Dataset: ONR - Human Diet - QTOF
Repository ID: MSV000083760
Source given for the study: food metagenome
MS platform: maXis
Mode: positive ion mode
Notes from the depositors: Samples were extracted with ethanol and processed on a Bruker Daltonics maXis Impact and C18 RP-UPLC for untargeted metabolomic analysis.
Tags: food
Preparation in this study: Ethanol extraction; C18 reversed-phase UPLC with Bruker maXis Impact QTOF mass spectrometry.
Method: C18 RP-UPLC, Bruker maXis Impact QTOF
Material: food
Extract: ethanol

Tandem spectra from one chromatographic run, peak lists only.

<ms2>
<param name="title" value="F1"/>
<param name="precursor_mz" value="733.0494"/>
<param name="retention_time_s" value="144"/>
<mass_to_charge>100.9906 115.0370 131.0013 149.0145 167.0197 377.0160 386.0206 602.0242 622.0314 623.0303 641.0087 644.0104 645.0168</mass_to_charge>
<I>2 18 20 8 4 9 3 2 45 7 3 100 11</I>
</ms2>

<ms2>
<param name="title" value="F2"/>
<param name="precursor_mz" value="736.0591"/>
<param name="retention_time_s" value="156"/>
<mass_to_charge>115.0372 131.0029 149.0110 377.0182 575.1165 602.0266 622.0281 623.0346 644.0115 645.0137 646.0182</mass_to_charge>
<I>14 13 10 9 2 6 32 5 100 14 2</I>
</ms2>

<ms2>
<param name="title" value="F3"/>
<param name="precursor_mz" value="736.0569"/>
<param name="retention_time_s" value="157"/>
<mass_to_charge>112.9906 115.0365 131.0011 149.0139 167.0216 377.0184 602.0267 622.0261 623.0327 644.0104 645.0108</mass_to_charge>
<I>4 11 9 9 3 6 2 28 5 100 23</I>
</ms2>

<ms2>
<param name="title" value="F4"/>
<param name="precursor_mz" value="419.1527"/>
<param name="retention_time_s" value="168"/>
<mass_to_charge>131.0033 149.0098 164.9852 177.0545 182.9947 211.0291 229.0385 247.0468 265.0651 287.0540 287.9463 289.0590 303.0570 317.0841 318.0917 321.1003 357.1210 419.1511</mass_to_charge>
<I>11 7 4 11 5 11 18 9 6 9 4 5 4 100 14 4 4 50</I>
</ms2>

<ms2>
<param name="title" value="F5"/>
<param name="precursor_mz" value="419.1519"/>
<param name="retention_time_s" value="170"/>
<mass_to_charge>112.9898 131.0010 149.0147 164.9872 167.0263 169.0198 177.0547 187.0333 193.0154 201.0078 219.0179 229.0372 247.0513 265.0575 269.0327 287.0536 303.0554 317.0840 318.0869 321.1038 343.0720 419.1514</mass_to_charge>
<I>3 16 4 3 4 3 4 3 5 5 4 8 12 4 3 4 5 100 13 4 3 45</I>
</ms2>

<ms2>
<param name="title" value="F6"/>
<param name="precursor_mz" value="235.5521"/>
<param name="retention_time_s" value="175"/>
<mass_to_charge>89.0384 98.9742 107.0468 117.0346 124.9921 135.0439 136.0497 141.0213 145.0274 151.0070 152.9843 163.0384 164.0416 164.9832 167.0014 170.9959 177.0535 185.0100 187.0274 189.0058 213.0068 231.0189</mass_to_charge>
<I>13 5 6 16 17 43 5 6 17 7 6 100 9 6 13 8 6 10 7 6 16 15</I>
</ms2>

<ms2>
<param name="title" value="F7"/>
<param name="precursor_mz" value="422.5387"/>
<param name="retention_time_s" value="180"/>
<mass_to_charge>98.9773 112.9910 131.0021 149.0132 163.0386 185.0439 288.0571 303.0472 311.0716 393.9695 420.1538</mass_to_charge>
<I>11 15 100 37 35 9 10 21 15 10 9</I>
</ms2>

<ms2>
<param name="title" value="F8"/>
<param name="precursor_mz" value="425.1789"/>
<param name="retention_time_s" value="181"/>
<mass_to_charge>112.9926 131.0021 132.0058 149.0121 163.0400 167.0199 201.0047 203.0551 219.0180 261.0280 311.0700 415.9761 425.1791</mass_to_charge>
<I>3 16 4 10 2 3 2 7 3 3 2 3 100</I>
</ms2>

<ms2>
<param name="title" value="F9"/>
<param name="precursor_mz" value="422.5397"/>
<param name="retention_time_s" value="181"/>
<mass_to_charge>70.0662 112.9909 131.0021 149.0128 167.0216 193.1225 241.0554 243.0212 288.0612 303.0511 365.1067 413.9872 420.1541</mass_to_charge>
<I>9 17 100 40 15 14 10 9 13 27 9 9 20</I>
</ms2>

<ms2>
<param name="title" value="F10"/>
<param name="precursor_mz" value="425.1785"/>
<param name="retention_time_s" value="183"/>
<mass_to_charge>82.9822 98.9762 131.0023 149.0109 219.0216 261.0294 293.0992 311.0733 377.0294 393.9670 425.1766</mass_to_charge>
<I>5 9 21 22 3 7 8 4 4 5 100</I>
</ms2>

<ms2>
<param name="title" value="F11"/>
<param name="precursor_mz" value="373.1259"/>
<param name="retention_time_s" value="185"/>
<mass_to_charge>105.0333 120.9823 163.0389 193.1166 203.0518 303.0531 373.1206</mass_to_charge>
<I>73 47 46 43 100 92 51</I>
</ms2>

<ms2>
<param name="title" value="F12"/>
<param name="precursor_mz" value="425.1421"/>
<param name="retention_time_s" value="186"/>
<mass_to_charge>98.9750 112.9907 127.0412 131.0014 149.0118 184.0789 200.9881 201.0114 218.9951 225.0158 237.0088 255.0165 289.9397 293.0997 303.0577 311.0686 363.0395 393.9647 423.1264 425.1411</mass_to_charge>
<I>4 6 3 20 13 4 5 4 6 4 3 5 3 6 5 5 4 4 3 100</I>
</ms2>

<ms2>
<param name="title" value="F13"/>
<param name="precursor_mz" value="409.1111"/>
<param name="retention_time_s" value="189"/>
<mass_to_charge>116.0171 139.0369 142.0336 144.0126 147.0445 159.0830 162.0208 163.0238 164.0166 175.0371 181.0519 185.0419 201.0053 207.0676 219.0210 246.0508 247.0584 262.1104 317.0535 334.1513 409.1114</mass_to_charge>
<I>2 2 2 7 2 7 15 3 3 3 2 20 3 6 3 19 20 3 2 2 100</I>
</ms2>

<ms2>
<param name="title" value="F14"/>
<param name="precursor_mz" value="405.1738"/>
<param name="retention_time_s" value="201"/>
<mass_to_charge>113.0609 123.0794 164.9841 167.0682 181.0483 207.1397 227.0704 271.0629 294.1418 331.0799 389.1880 405.1717</mass_to_charge>
<I>22 36 35 23 30 37 25 41 35 31 39 100</I>
</ms2>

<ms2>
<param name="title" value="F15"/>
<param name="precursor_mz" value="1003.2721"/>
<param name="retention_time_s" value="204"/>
<mass_to_charge>331.0816 332.0853 333.0864 493.1340 494.1369 495.1394 533.1262</mass_to_charge>
<I>100 17 3 62 15 4 2</I>
</ms2>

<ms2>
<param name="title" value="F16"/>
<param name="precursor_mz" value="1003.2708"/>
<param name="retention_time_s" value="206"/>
<mass_to_charge>331.0817 332.0844 333.0866 493.1341 494.1388 495.1390 515.1168 533.1242</mass_to_charge>
<I>100 20 3 55 15 4 3 3</I>
</ms2>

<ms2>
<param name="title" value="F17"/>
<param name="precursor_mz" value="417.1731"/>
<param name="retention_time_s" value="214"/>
<mass_to_charge>151.0399 163.0403 181.0533 216.1269 247.0574 257.0441 285.1276 287.0559 331.0794 417.1731</mass_to_charge>
<I>8 8 4 9 4 4 5 31 5 100</I>
</ms2>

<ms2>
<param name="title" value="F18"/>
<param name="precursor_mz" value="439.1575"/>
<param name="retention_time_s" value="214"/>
<mass_to_charge>147.0434 155.1418 181.0457 249.0393 331.0812 437.2369 439.1557</mass_to_charge>
<I>3 3 3 4 5 100 35</I>
</ms2>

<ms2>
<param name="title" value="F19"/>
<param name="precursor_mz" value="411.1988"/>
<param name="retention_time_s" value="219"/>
<mass_to_charge>104.1063 127.0418 135.1219 184.0729 188.0684 249.0335 331.0888 409.1858 411.1986</mass_to_charge>
<I>3 3 3 13 4 3 3 24 100</I>
</ms2>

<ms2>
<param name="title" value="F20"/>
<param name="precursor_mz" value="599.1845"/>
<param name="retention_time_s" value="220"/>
<mass_to_charge>185.0413 203.0520 210.0531 215.0302 227.0804 228.0830 233.0427 251.0574 331.0802 375.1309 393.0570 395.0971 401.1063 405.0427 413.1064 414.1109 419.1189 420.1243 423.0597 437.1318 438.1344 599.1849</mass_to_charge>
<I>2 5 3 3 22 5 17 3 3 4 3 5 4 2 28 7 15 4 2 7 3 100</I>
</ms2>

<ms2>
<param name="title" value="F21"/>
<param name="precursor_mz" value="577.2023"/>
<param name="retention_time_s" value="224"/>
<mass_to_charge>146.0584 147.0439 151.0377 159.0914 165.0537 177.0539 188.0708 195.0654 205.0966 259.0575 271.0587 287.0556 288.0588 289.0666 299.0557 333.1251 351.1351 397.1429 399.1550 419.0750 425.0873 437.0833</mass_to_charge>
<I>4 9 5 5 8 5 24 9 14 4 7 100 25 4 5 4 7 5 5 4 4 4</I>
</ms2>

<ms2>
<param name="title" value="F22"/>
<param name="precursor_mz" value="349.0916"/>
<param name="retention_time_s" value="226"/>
<mass_to_charge>93.0339 110.0367 139.0381 140.0430 142.0259 153.0538 162.0290 164.0713 167.0325 169.1215 171.0680 177.0191 181.0486 182.0540 191.0355 195.0273 195.0608 208.0362 223.0583 247.0621 248.1401 329.0623</mass_to_charge>
<I>4 3 34 4 4 11 2 2 3 2 3 4 100 6 4 6 2 2 6 4 19 7</I>
</ms2>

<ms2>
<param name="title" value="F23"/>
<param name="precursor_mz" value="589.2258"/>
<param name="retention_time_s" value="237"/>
<mass_to_charge>158.9975 181.0519 371.0124 413.1857 417.1157 425.0381 427.1473 507.2215 525.2314 541.1989 545.2271 558.0162 574.2101 586.0455 589.2277</mass_to_charge>
<I>4 4 5 4 4 4 6 4 4 7 4 15 5 5 100</I>
</ms2>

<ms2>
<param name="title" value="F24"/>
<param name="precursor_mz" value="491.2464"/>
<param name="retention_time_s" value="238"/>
<mass_to_charge>137.0597 181.0511 188.0878 245.1032 275.0730 331.0817 332.0854 333.0626 335.0933 336.1000 337.1035 359.2047 488.2173 489.2287 491.2462</mass_to_charge>
<I>1 1 1 1 1 6 1 2 1 1 1 3 7 18 100</I>
</ms2>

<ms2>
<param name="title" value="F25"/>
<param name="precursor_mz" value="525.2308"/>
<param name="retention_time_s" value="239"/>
<mass_to_charge>133.1018 161.0598 167.0703 168.0725 175.1459 193.0842 206.0863 211.0955 335.0921 395.2044 525.2307</mass_to_charge>
<I>3 3 100 8 3 7 3 5 5 7 90</I>
</ms2>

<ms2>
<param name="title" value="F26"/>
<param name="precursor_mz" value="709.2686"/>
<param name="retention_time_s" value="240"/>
<mass_to_charge>163.0765 167.0656 181.0497 207.0634 245.0850 303.0838 331.0833 365.1205 379.1300 411.1655 543.2046 547.2098 548.2186 563.2134 707.2614 709.2665</mass_to_charge>
<I>2 2 6 3 3 2 4 3 3 2 3 21 9 2 3 100</I>
</ms2>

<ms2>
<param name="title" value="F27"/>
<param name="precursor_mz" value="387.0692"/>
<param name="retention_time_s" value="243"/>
<mass_to_charge>149.0132 151.0448 153.0583 181.0490 182.0555 187.0417 203.0303 219.0146 387.0709</mass_to_charge>
<I>5 5 7 100 6 5 22 5 16</I>
</ms2>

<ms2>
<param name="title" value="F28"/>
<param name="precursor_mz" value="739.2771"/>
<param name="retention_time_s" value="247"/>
<mass_to_charge>167.0738 181.0501 379.1410 393.1856 395.0741 577.2269 578.2295 622.0372 644.0100 645.0159 737.2569 739.2796</mass_to_charge>
<I>8 12 5 8 6 15 8 7 100 32 9 92</I>
</ms2>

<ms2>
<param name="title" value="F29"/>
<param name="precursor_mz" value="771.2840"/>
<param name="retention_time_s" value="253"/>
<mass_to_charge>163.0341 167.0681 181.0499 189.0546 207.0631 329.0919 365.1183 379.1021 379.1398 395.1340 397.1374 398.1340 399.1359 412.1495 483.1181 608.2172 609.2280 610.1836 610.2397 622.0312 769.2721 771.2823</mass_to_charge>
<I>1 2 2 1 2 1 3 2 3 2 2 2 1 2 2 4 21 1 8 3 2 100</I>
</ms2>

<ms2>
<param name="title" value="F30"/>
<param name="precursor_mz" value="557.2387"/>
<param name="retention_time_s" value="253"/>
<mass_to_charge>121.0272 137.0585 147.0424 153.0532 161.0633 163.0728 167.0700 168.0736 175.0762 181.0489 193.0844 210.0856 285.1125 295.1023 297.1123 313.1085 314.1160 327.1207 328.1253 345.1343 555.0956 555.2796</mass_to_charge>
<I>4 11 4 5 6 4 100 15 8 6 4 4 8 5 5 16 5 7 5 16 4 15</I>
</ms2>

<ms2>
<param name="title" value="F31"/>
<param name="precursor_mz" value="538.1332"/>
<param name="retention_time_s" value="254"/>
<mass_to_charge>147.0464 167.0663 174.0579 177.0556 181.0479 219.1022 258.0725 287.0551 328.2260 331.0834 358.0906 359.0952 393.0148 535.2343 538.1333</mass_to_charge>
<I>4 4 5 4 6 4 4 14 4 3 17 5 4 4 100</I>
</ms2>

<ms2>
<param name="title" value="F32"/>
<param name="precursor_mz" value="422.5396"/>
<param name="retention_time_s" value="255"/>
<mass_to_charge>82.9775 98.9766 120.9755 131.0021 137.0580 149.0103 153.0187 154.0215 167.0231 167.0685 193.0284 208.0434 209.0275 210.0345 224.0728 245.9327 254.0488 255.0527 256.0450 365.1082 393.9783</mass_to_charge>
<I>11 17 11 88 10 48 99 18 16 13 12 46 16 11 12 10 100 14 11 11 19</I>
</ms2>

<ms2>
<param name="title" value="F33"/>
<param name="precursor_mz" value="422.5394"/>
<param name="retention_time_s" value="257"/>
<mass_to_charge>98.9752 112.9906 131.0016 131.0885 149.0140 167.0208 177.0519 181.0474 257.0457 273.0424 287.0513 288.0557 298.0568</mass_to_charge>
<I>23 9 100 10 54 23 13 13 11 30 21 22 9</I>
</ms2>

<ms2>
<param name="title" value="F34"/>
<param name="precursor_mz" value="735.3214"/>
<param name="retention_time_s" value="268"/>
<mass_to_charge>115.0376 131.0006 149.0138 167.0705 168.0729 181.0522 181.0847 193.0867 207.1053 211.0967 377.0161 602.0201 622.0300 623.0349 644.0106 645.0093</mass_to_charge>
<I>6 6 4 100 8 4 4 9 2 17 6 2 11 2 41 4</I>
</ms2>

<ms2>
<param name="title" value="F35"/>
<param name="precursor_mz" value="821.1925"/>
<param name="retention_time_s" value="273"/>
<mass_to_charge>182.0531 203.0524 331.0768 449.0861 545.2026 622.0302 659.1429 660.1452 661.1553 821.1921</mass_to_charge>
<I>6 8 4 4 5 6 100 37 10 16</I>
</ms2>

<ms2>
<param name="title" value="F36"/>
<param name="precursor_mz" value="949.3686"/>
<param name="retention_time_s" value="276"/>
<mass_to_charge>167.0699 181.0501 211.0983 575.2059 589.2382 590.2136 622.0280 643.9997 949.3682</mass_to_charge>
<I>8 2 2 4 2 2 2 5 100</I>
</ms2>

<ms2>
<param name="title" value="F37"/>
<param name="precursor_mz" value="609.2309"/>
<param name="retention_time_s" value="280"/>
<mass_to_charge>167.0719 189.0531 217.0848 234.0849 368.1208 397.1196 398.1316 399.1354 410.1335 411.1429 412.1458 579.2224 607.2206 609.2310</mass_to_charge>
<I>3 3 2 2 5 2 17 7 5 2 2 2 6 100</I>
</ms2>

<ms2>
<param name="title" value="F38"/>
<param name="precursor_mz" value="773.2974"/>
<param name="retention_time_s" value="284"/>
<mass_to_charge>167.0690 365.1136 400.1566 413.1580 414.1542 427.1763 428.1859 562.2117 771.2844 773.2993</mass_to_charge>
<I>5 4 4 10 3 6 3 6 7 100</I>
</ms2>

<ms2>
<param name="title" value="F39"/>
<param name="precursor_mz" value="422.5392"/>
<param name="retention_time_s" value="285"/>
<mass_to_charge>82.9833 98.9762 112.9900 131.0011 134.9934 149.0128 167.0222 167.0691 181.0483 289.9406 331.9574 351.9586 371.9605 377.0139 393.9741 415.9767</mass_to_charge>
<I>8 13 25 100 8 24 21 8 9 9 8 7 7 7 8 6</I>
</ms2>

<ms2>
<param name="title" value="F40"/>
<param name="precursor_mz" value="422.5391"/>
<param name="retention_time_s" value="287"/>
<mass_to_charge>98.9754 100.9927 112.9916 131.0022 132.0064 149.0120 154.9415 167.0214 193.0865 331.9587 365.1025 393.9679</mass_to_charge>
<I>11 12 8 100 9 44 8 12 9 8 8 15</I>
</ms2>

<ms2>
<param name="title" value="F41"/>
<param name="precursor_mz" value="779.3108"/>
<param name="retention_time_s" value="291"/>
<mass_to_charge>167.0700 168.0736 181.0498 184.0726 193.0833 209.0811 210.0852 211.0953 213.1009 223.0951 405.1591 622.0229</mass_to_charge>
<I>100 8 6 11 6 42 4 52 7 4 4 4</I>
</ms2>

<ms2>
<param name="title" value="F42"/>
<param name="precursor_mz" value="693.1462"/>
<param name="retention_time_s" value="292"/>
<mass_to_charge>177.0187 181.0495 182.0541 226.9530 331.0800 332.0899 468.1104 511.1212 512.1221 622.0195</mass_to_charge>
<I>3 100 6 3 29 5 3 17 8 4</I>
</ms2>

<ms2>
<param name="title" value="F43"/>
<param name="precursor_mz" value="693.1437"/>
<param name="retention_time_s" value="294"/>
<mass_to_charge>177.0182 181.0495 182.0531 331.0823 332.0863 511.1232 512.1276 622.0258</mass_to_charge>
<I>5 100 9 14 3 18 6 4</I>
</ms2>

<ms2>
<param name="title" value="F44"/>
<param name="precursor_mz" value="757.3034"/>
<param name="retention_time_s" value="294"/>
<mass_to_charge>140.0684 167.0715 177.0560 181.0515 546.2073 547.2255 757.3080</mass_to_charge>
<I>30 7 5 11 8 6 100</I>
</ms2>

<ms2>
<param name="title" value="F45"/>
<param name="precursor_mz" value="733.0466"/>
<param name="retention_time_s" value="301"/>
<mass_to_charge>112.9928 115.0374 131.0014 149.0115 207.0667 377.0189 386.0153 602.0326 622.0266 623.0291 641.0134 644.0101 645.0150</mass_to_charge>
<I>6 13 17 10 5 9 5 5 53 11 5 100 8</I>
</ms2>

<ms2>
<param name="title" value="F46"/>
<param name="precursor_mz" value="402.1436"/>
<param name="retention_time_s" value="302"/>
<mass_to_charge>115.9598 133.0643 149.0603 161.0588 167.0695 168.0734 181.0877 191.0001 193.0879 194.0945 202.0573 209.0111 211.0591 223.0284 227.0240 237.0445 255.0523 272.0592 273.0620 296.0558 309.0697 329.1186</mass_to_charge>
<I>7 6 6 7 100 17 5 5 9 6 6 5 5 10 7 6 13 7 12 5 5 5</I>
</ms2>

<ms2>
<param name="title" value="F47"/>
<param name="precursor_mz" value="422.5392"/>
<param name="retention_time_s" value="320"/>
<mass_to_charge>98.9771 112.9914 131.0013 149.0124 167.0206 287.9485 297.9869 331.9503 351.9516 354.9429 415.9783</mass_to_charge>
<I>14 27 100 35 8 9 10 9 7 7 8</I>
</ms2>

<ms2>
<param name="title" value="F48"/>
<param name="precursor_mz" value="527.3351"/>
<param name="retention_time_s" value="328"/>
<mass_to_charge>184.0745 527.3353</mass_to_charge>
<I>4 100</I>
</ms2>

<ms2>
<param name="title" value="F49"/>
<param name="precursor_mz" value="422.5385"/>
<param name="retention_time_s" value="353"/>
<mass_to_charge>82.9827 98.9756 112.9898 131.0017 134.9948 149.0113 167.0244 269.9372 393.9715 413.9812 415.9787</mass_to_charge>
<I>10 10 11 100 10 88 13 13 10 9 13</I>
</ms2>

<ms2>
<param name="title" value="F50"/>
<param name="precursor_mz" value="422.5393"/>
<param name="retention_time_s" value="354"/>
<mass_to_charge>82.9816 100.9925 112.9924 131.0016 132.9990 149.0124 151.0082 185.0379 269.9442 287.9459 289.9435 365.1090 393.9729 415.9643</mass_to_charge>
<I>11 9 25 100 8 41 8 8 8 8 10 10 9 8</I>
</ms2>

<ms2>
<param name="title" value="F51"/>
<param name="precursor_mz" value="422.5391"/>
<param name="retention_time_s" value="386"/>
<mass_to_charge>131.0015 138.9897 149.0125 167.0204 190.9751 270.9738 357.1987</mass_to_charge>
<I>100 10 54 15 9 9 9</I>
</ms2>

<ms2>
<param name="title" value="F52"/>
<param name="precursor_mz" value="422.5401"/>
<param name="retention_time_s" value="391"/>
<mass_to_charge>98.9742 112.9900 131.0031 136.9288 149.0117 188.0921 193.0842 221.9845 239.9921</mass_to_charge>
<I>16 16 100 10 56 9 11 14 9</I>
</ms2>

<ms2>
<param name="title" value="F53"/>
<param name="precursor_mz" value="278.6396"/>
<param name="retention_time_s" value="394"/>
<mass_to_charge>71.0732 86.0971 104.1075 112.9912 118.9211 125.0004 131.0019 135.9231 136.9312 139.0325 149.0112 154.9419 162.9475 163.0159 166.0632 172.9504 180.9584 184.0725 192.9567 198.9677 210.9673 228.9772</mass_to_charge>
<I>9 14 38 44 14 31 20 6 31 15 7 24 28 8 16 9 32 100 22 13 16 14</I>
</ms2>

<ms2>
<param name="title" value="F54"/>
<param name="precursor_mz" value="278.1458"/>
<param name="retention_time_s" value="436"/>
<mass_to_charge>81.0693 93.0687 95.0869 98.9760 112.0307 112.9900 121.1002 124.9915 131.0010 134.9970 140.9852 143.0021 147.0307 149.0111 152.9849 156.0400 158.9955 167.0211 177.0068 184.0756 191.0219 217.0381</mass_to_charge>
<I>9 9 7 22 6 16 8 6 100 8 6 8 9 39 7 5 7 11 9 6 8 8</I>
</ms2>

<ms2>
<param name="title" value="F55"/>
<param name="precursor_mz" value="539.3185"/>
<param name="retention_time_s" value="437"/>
<mass_to_charge>151.0104 319.1939 339.2983 449.1925 537.3398 539.3180</mass_to_charge>
<I>2 1 1 1 16 100</I>
</ms2>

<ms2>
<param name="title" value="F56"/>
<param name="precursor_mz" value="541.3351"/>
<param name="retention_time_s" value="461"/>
<mass_to_charge>86.0971 104.1063 105.1110 146.9820 180.9571 184.0726 341.3053 443.2566 487.2809 506.3603 541.3347</mass_to_charge>
<I>6 19 2 14 2 2 16 3 71 3 100</I>
</ms2>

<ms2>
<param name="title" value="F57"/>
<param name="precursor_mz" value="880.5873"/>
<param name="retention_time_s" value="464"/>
<mass_to_charge>95.0857 184.0733 188.0901 220.0370 263.2349 265.0075 268.0574 283.0180 284.0191 286.0707 286.9924 304.0779 500.3244 575.5101 576.5060 577.5191 578.5216 579.5311 597.4988 598.4938 599.5091 877.4836</mass_to_charge>
<I>6 10 7 9 8 7 5 100 9 6 9 12 6 58 31 69 30 9 10 7 14 9</I>
</ms2>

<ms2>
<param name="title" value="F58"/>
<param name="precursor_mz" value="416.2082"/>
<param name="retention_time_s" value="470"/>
<mass_to_charge>163.0183 283.1122 297.2847 333.1514 334.1575 344.2552 345.2568 361.2815</mass_to_charge>
<I>6 5 11 10 5 100 21 5</I>
</ms2>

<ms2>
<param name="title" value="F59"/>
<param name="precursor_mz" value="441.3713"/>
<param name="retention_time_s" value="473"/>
<mass_to_charge>90.9756 95.0863 102.0908 119.0845 121.0986 149.1318 161.1328 163.0116 163.1493 177.1633 187.1518 189.1704 203.1804 219.1796 221.1917 229.1953 283.2625 284.2690 285.2708 300.2866 340.3215 341.3249</mass_to_charge>
<I>5 7 13 10 5 10 11 4 10 7 5 4 7 4 5 10 42 9 7 11 100 15</I>
</ms2>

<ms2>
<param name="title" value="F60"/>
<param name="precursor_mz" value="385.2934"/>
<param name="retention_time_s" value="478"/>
<mass_to_charge>131.0019 324.3273 325.3302 385.2932</mass_to_charge>
<I>4 28 5 100</I>
</ms2>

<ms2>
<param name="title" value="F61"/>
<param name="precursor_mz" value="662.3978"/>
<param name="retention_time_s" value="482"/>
<mass_to_charge>184.0749 522.3796 622.0334 659.3815 662.3983</mass_to_charge>
<I>16 3 4 4 100</I>
</ms2>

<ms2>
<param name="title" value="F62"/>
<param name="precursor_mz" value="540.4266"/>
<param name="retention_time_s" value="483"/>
<mass_to_charge>102.0930 123.1155 184.0755 200.9541 283.2612 284.2669 300.2900 335.1897 340.2794 340.3224 341.3229 449.2082 540.4260</mass_to_charge>
<I>10 13 6 5 34 9 5 5 4 100 22 5 35</I>
</ms2>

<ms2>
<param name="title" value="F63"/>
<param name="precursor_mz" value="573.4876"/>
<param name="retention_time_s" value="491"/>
<mass_to_charge>67.0541 109.0995 121.1002 215.1288 313.2761 477.3535 531.2618 532.2527 571.4105 573.4922</mass_to_charge>
<I>18 15 20 16 16 20 100 19 17 66</I>
</ms2>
